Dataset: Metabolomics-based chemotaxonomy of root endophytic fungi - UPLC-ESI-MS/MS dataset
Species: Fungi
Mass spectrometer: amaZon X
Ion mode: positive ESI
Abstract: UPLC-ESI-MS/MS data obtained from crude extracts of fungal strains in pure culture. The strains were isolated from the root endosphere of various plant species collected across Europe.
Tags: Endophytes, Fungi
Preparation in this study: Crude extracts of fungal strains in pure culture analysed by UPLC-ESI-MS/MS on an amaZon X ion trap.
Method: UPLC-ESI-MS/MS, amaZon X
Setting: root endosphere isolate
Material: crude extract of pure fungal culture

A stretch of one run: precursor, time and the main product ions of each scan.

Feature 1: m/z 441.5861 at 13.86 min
idx	m/z	I
1	147.0916	57.9
2	208.0404	39.5
3	215.1183	97.0
4	217.1727	41.6
5	233.1320	57.9
6	235.1167	100.0
7	283.1979	38.0
8	299.1090	54.5
9	313.1897	73.5
10	423.3142	61.6

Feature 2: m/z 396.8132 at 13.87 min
idx	m/z	I
1	251.1628	19.4
2	269.1701	33.7
3	271.1890	11.1
4	293.1903	32.1
5	307.1930	18.1
6	311.1969	100.0
7	312.1821	16.8
8	325.2528	16.2
9	377.2916	81.2
10	378.2806	20.8

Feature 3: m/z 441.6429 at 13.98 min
idx	m/z	I
1	198.0143	59.7
2	199.0403	28.2
3	201.1705	29.8
4	216.0441	84.3
5	217.0124	43.1
6	218.0291	30.0
7	242.1230	63.1
8	298.2355	28.3
9	423.2860	100.0
10	424.3027	86.3

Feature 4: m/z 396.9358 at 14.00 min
idx	m/z	I
1	251.1632	26.3
2	269.1539	32.5
3	271.1721	18.2
4	293.2431	39.6
5	307.2071	15.1
6	311.1983	89.1
7	312.1748	23.9
8	325.2004	17.9
9	377.2712	100.0
10	378.2888	41.4

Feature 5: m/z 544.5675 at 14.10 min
idx	m/z	I
1	161.0122	43.8
2	178.0692	29.4
3	202.0271	12.8
4	208.1176	8.9
5	220.0801	10.7
6	230.0744	15.2
7	247.2132	24.2
8	248.0158	100.0
9	265.1702	35.9
10	472.2374	10.2

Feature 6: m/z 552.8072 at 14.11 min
idx	m/z	I
1	282.2519	8.6
2	296.2960	100.0
3	297.2539	18.6
4	300.2719	16.0
5	301.2536	4.1
6	534.5222	7.4
7	535.4044	5.3

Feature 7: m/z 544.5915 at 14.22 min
idx	m/z	I
1	161.0450	60.9
2	178.0516	33.7
3	188.0224	18.1
4	208.1056	21.0
5	248.0120	100.0
6	265.2073	55.4
7	525.3706	36.7
8	526.4038	20.8
9	527.3122	19.2
10	528.2661	17.8

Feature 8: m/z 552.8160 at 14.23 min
idx	m/z	I
1	282.3191	10.4
2	296.2646	100.0
3	297.2986	22.2
4	298.3490	36.3
5	299.3392	10.1
6	300.2775	16.0
7	477.3294	15.5
8	534.4681	16.8
9	535.1400	7.3
10	535.4253	12.6

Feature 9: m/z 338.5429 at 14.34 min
idx	m/z	I
1	109.1462	6.8
2	125.1370	5.8
3	149.1417	10.2
4	163.1243	10.5
5	177.1908	5.9
6	268.1726	6.9
7	303.2891	100.0
8	304.2712	18.9
9	321.2943	93.7
10	322.2784	19.2

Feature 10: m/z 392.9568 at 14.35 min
idx	m/z	I
1	149.0365	73.4
2	167.0448	20.4
3	260.2317	13.0
4	267.1132	23.1
5	268.1464	100.0
6	269.1273	33.2
7	279.0757	22.0
8	280.0502	14.8
9	296.0414	18.6
10	374.2581	14.2

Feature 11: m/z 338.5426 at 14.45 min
idx	m/z	I
1	109.1306	7.4
2	123.1130	7.6
3	135.1218	8.3
4	149.1476	10.2
5	177.1232	7.2
6	240.1881	6.5
7	303.2933	99.9
8	304.2992	24.3
9	321.2966	100.0
10	322.2487	18.9

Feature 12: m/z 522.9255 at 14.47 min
idx	m/z	I
1	268.2503	7.5
2	270.2967	91.2
3	271.2852	12.6
4	298.3177	100.0
5	350.2092	3.9
6	407.3026	5.5
7	434.3786	4.3
8	488.2418	4.8
9	505.0853	7.1
10	506.4721	5.7
